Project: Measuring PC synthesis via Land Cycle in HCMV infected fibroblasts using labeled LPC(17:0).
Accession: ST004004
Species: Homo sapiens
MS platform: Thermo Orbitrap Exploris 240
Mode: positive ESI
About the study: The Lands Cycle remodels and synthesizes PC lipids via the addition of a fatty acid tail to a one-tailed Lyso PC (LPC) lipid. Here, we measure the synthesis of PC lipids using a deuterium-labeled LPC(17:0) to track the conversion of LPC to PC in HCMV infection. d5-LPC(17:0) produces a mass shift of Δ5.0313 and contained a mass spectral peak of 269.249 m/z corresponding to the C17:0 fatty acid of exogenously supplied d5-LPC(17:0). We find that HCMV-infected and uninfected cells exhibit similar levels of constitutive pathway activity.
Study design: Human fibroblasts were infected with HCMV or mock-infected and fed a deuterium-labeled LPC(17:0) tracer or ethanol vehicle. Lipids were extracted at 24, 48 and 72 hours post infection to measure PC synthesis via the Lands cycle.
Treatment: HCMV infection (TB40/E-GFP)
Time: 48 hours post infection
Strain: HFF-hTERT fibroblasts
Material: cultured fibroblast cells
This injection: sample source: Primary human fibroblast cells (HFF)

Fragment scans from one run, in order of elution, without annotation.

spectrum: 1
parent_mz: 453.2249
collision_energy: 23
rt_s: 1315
mass_to_charge: [453.2247, 81.0699, 57.0698, 228.9651, 155.1435]
abundance: [1000, 49, 42, 39, 30]

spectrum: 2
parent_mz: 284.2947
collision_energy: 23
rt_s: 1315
mass_to_charge: [284.2944]
abundance: [1000]

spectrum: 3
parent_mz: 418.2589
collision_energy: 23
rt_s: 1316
mass_to_charge: [418.2595, 228.9657, 282.7127, 328.0732, 60.9842, 99.8608, 58.0403, 84.0812, 66.9336, 79.9794]
abundance: [1000, 575, 469, 421, 387, 369, 357, 347, 341, 340]

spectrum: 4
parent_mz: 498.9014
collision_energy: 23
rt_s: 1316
mass_to_charge: [475.3993, 457.3889, 226.9511, 228.9645, 481.3731, 239.1125, 133.0859, 323.2875, 391.3080, 259.8603, 186.1519, 183.1765, 129.9460, 393.3225]
abundance: [1000, 314, 265, 142, 131, 109, 91, 71, 68, 59, 58, 57, 56, 52]

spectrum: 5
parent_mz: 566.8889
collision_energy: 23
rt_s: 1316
mass_to_charge: [226.9515, 202.0894, 315.0100, 426.3069, 530.2863, 153.8464, 276.3235]
abundance: [1000, 345, 195, 192, 182, 165, 161]

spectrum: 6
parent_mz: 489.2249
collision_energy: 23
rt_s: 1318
mass_to_charge: [489.2244, 228.9657, 377.1873, 327.1260, 311.3120, 486.0191, 216.2151, 169.0080]
abundance: [1000, 10, 6, 6, 6, 6, 5, 5]

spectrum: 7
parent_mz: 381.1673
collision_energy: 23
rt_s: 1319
mass_to_charge: [381.1671, 228.9629, 149.8344, 86.0914, 354.8552, 65.0300]
abundance: [1000, 9, 9, 8, 7, 7]

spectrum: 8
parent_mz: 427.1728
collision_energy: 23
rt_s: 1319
mass_to_charge: [427.1724, 75.0142, 63.9772, 66.0693, 169.8489, 176.0877, 60.0519]
abundance: [1000, 25, 24, 23, 22, 22, 21]

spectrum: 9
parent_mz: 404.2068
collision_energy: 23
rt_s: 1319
mass_to_charge: [202.0774, 200.9526, 312.2729, 61.0474, 284.7970, 51.0536, 160.0714]
abundance: [1000, 176, 136, 131, 122, 116, 109]

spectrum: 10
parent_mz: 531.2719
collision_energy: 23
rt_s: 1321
mass_to_charge: [531.2714, 202.0774, 228.9641, 415.7506, 83.9005, 173.9588, 158.0360, 475.5032, 365.6588, 456.2346, 110.8896, 239.7986, 460.6716, 497.8231]
abundance: [1000, 153, 47, 36, 28, 27, 27, 27, 26, 26, 25, 25, 25, 25]

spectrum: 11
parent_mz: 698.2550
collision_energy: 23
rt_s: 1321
mass_to_charge: [202.0777, 239.0954, 688.2402, 132.9814, 661.8801, 258.9933, 406.3661, 412.7007, 259.2920, 142.0741, 369.1219, 355.0728, 135.1268]
abundance: [1000, 279, 193, 185, 180, 177, 174, 173, 170, 166, 166, 156, 147]

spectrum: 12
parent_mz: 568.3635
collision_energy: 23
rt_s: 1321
mass_to_charge: [202.0773, 178.0655, 88.0902, 246.9223, 433.2838, 310.2903, 526.1298, 88.0939]
abundance: [1000, 163, 144, 141, 136, 128, 128, 122]
